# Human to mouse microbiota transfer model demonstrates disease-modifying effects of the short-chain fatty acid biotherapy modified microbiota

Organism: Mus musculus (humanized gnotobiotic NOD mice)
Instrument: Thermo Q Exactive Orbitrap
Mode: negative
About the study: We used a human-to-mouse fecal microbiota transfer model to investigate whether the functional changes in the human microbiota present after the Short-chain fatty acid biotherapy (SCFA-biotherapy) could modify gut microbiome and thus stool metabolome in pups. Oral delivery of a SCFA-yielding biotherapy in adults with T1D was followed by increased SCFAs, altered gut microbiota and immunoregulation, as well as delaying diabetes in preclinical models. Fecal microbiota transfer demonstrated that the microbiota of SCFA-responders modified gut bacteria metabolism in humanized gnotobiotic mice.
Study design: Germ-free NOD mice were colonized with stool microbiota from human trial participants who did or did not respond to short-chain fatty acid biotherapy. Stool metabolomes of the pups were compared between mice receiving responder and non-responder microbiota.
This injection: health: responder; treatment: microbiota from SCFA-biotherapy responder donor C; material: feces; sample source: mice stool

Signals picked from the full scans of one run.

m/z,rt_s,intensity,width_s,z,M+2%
409.1247,643,1.9e7,11,1,5
274.0928,646,3.5e6,33,-,-
331.1183,646,4.7e6,17,-,-
206.0252,647,5.5e6,15,-,-
139.0400,647,3.0e6,21,-,-
163.0610,648,6.6e7,25,1,1
162.0559,648,2.5e7,15,-,-
370.1137,648,8.5e6,13,1,-
160.0400,648,3.4e6,16,-,-
206.0456,649,6.4e8,14,1,1
227.0229,649,2.7e7,25,-,-
228.0276,649,2.2e7,16,-,-
413.0985,649,1.0e7,10,1,5
268.0770,649,9.2e6,15,-,-
474.1253,650,4.2e6,10,1,14
191.0018,651,9.5e6,15,-,-
268.0201,651,3.3e6,15,-,-
267.0733,652,8.6e7,15,-,-
152.0311,652,2.0e7,15,2,-
245.0486,652,7.1e6,15,1,-
269.0660,652,5.8e6,17,-,-
289.0554,652,5.7e6,16,-,-
351.0554,652,4.7e6,15,1,-
305.0699,653,3.2e7,15,1,7
135.0310,653,1.7e7,14,1,-
206.0299,653,3.8e6,15,-,-
266.0893,654,3.2e7,16,1,-
183.0297,657,6.5e6,16,-,-
226.0356,658,2.1e7,17,1,-
217.1080,658,4.9e6,15,-,-
286.0928,660,1.2e7,25,1,-
241.1081,662,1.3e7,14,1,2
159.0774,666,9.0e6,16,1,-
203.0561,666,3.7e6,18,1,-
206.0821,668,4.2e6,17,1,-
119.0349,670,4.1e6,22,1,-
229.0716,671,8.0e6,20,-,-
260.0773,671,3.5e6,23,1,-
149.0719,672,4.3e6,17,1,-
247.1186,673,7.7e6,15,1,3
309.1068,673,3.6e6,16,1,-
287.1248,674,6.8e6,19,-,-
187.0975,676,1.4e7,14,1,-
244.0496,676,3.2e6,14,1,-
158.0458,677,3.3e7,20,1,1
189.0405,678,4.8e6,16,1,-
289.0928,679,4.2e6,17,-,-
100.9855,680,1.1e7,68,-,-
148.0438,682,7.0e6,14,-,-
201.0516,683,3.0e6,15,1,-
155.0462,686,7.5e6,14,1,-
239.0924,688,3.7e6,41,1,-
217.0717,689,6.1e6,22,-,-
221.0666,689,3.4e6,29,-,-
124.9913,696,1.4e7,13,1,4
242.0782,696,6.7e6,54,1,-
203.0827,697,4.6e6,17,-,-
283.0784,699,3.3e6,14,-,-
205.0717,703,3.0e6,34,-,-
182.0459,705,1.1e7,17,1,-
211.0281,705,7.2e6,13,1,-
307.0856,708,3.1e6,16,-,-
177.0403,709,5.4e6,17,-,-
318.0829,709,3.1e6,18,1,-
151.0260,710,1.7e7,15,1,-
290.0880,720,6.2e7,21,1,2
181.0505,720,5.8e7,16,1,1
137.0607,720,4.4e7,15,1,-
203.0325,720,7.4e6,16,-,-
179.0560,728,4.8e7,19,1,-
301.1040,729,1.7e7,22,1,2
149.0454,732,6.1e7,18,1,1
294.0843,733,7.3e6,21,-,-
197.0124,734,1.6e7,14,1,5
387.0599,735,2.1e7,50,1,5
105.0192,742,1.9e7,15,1,1
116.0716,742,9.5e6,16,1,-
100.9855,743,1.8e7,138,1,-
162.9600,743,8.2e6,99,-,-
254.0668,744,2.0e7,28,1,-
140.9781,744,3.3e6,112,-,-
188.9392,745,1.4e7,99,-,-
263.0560,745,4.1e6,16,-,-
173.0818,745,4.0e6,18,-,-
165.0403,746,6.1e6,16,1,-
122.9675,749,9.9e6,116,-,-
228.9317,749,8.9e6,94,-,-
166.9573,750,7.5e6,113,-,-
294.9034,752,3.2e6,78,-,-
144.9754,753,8.1e6,151,-,-
184.9678,753,7.6e6,112,1,-
227.0230,755,3.5e7,17,1,4
206.9498,756,4.4e6,97,-,-
222.0405,757,5.3e6,17,1,-
114.0559,761,2.5e7,15,1,-
330.0607,761,7.9e6,15,1,-
282.0842,761,4.6e6,17,-,-
359.1570,761,6.1e6,22,1,-
228.0624,762,7.5e6,16,1,-
271.1298,762,4.1e6,16,1,-
191.0560,766,7.1e6,24,1,-
135.0298,766,6.5e6,17,1,-
221.0666,767,7.0e6,28,-,-
302.0879,768,4.0e6,24,1,-
205.0352,771,7.3e6,15,1,3
172.0614,771,5.8e6,27,1,-
167.0131,771,3.9e6,13,-,-
217.0464,773,4.0e6,16,1,-
326.0994,775,3.6e6,17,1,8
262.0931,776,7.6e6,33,1,-
303.1196,778,3.9e6,37,-,-
321.0491,781,2.7e7,15,1,2
202.0485,782,5.5e6,17,1,-
343.0310,782,5.2e6,15,1,-
180.0665,783,2.2e7,17,1,1
274.1047,788,3.7e6,23,-,-
180.9811,790,3.3e6,14,-,-
312.0948,791,3.6e6,19,-,-
389.0750,796,3.2e6,29,1,7
165.0403,802,1.4e7,31,1,2
308.0987,804,1.0e7,22,1,3
257.1142,805,3.1e6,28,-,-
284.1251,814,4.1e6,16,-,-
302.1356,815,3.6e6,18,1,-
340.1510,816,4.8e6,19,1,-
191.0560,822,3.1e6,33,-,-
122.0723,823,2.8e7,18,1,-
138.0196,823,2.2e7,32,-,-
166.0620,823,1.8e7,18,1,-
188.0441,823,9.6e6,19,1,-
182.9967,824,3.2e6,15,1,5
224.0564,824,3.2e6,44,-,-
191.0196,827,5.5e6,22,1,-
154.0621,835,5.2e6,16,1,-
305.1353,835,9.4e6,17,1,-
230.0127,835,8.6e6,21,1,-
254.0669,845,1.1e7,27,-,-
289.1404,855,5.9e6,16,1,-
195.0509,857,1.1e7,33,1,3
262.0566,861,9.8e6,55,-,-
130.0508,866,4.0e6,39,1,-
188.0563,867,5.1e7,17,1,1
257.0665,867,1.4e7,25,1,-
118.0509,871,4.6e6,17,1,-
154.0621,873,1.3e7,18,1,2
215.0326,873,1.0e7,21,1,29
165.0192,874,4.0e6,21,1,-
89.0243,876,3.9e6,14,-,-
227.1147,877,8.2e6,28,-,-
193.0352,879,7.9e6,24,1,2
200.0562,883,3.2e6,31,-,-
89.0243,887,3.1e6,12,-,-
304.1033,888,3.6e6,50,1,-
287.0770,889,3.1e6,32,-,-
94.9805,889,3.0e6,12,-,-
234.0617,890,5.5e6,18,1,-
102.0559,891,5.2e6,15,-,-
88.0402,891,3.6e6,8,-,-
146.0457,892,3.3e8,17,1,1
128.0352,892,1.8e7,17,1,-
315.0811,892,5.7e6,14,1,8
168.0276,893,1.1e7,25,-,-
215.0558,893,3.3e6,22,-,-
131.0349,896,3.7e6,38,1,-
306.0495,897,1.4e7,15,1,2
177.0403,899,1.8e7,27,-,-
174.0406,901,1.9e7,19,1,2
262.0566,901,8.0e6,20,1,-
240.0512,902,5.9e7,18,1,-
186.0406,902,2.3e7,21,1,1
145.0618,902,1.5e7,15,-,-
359.0618,902,4.1e6,21,-,-
217.0357,905,8.8e6,22,-,-
226.0357,905,8.1e6,21,1,-
161.0454,905,5.2e6,54,-,-
119.0348,906,3.0e6,47,1,-
179.0560,907,1.4e7,48,-,-
89.0243,907,4.7e6,20,-,-
101.0243,907,3.5e6,49,-,-
113.0243,908,4.2e6,51,1,-
260.1250,908,3.6e6,14,1,-
318.1304,911,2.8e7,17,1,2
265.0564,913,5.7e6,16,1,-
253.1193,913,3.6e6,15,1,-
171.0063,915,4.7e6,15,1,-
132.0301,916,4.6e7,16,1,1
137.0406,916,3.4e6,16,-,-
171.0298,918,3.6e6,20,1,-
305.1353,919,4.7e6,19,1,-
264.0724,921,6.2e6,17,1,-
218.0127,922,5.0e6,17,1,5
246.0440,922,3.3e6,19,-,-
116.0716,923,8.2e6,15,1,-
217.0828,925,3.4e6,16,1,-
124.0073,929,9.2e7,17,-,-
214.0485,929,1.0e7,14,1,-
126.0031,929,4.3e6,17,-,-
300.0840,929,3.4e6,19,-,-
319.1145,932,8.4e6,15,1,2
147.0298,933,1.8e7,29,-,-
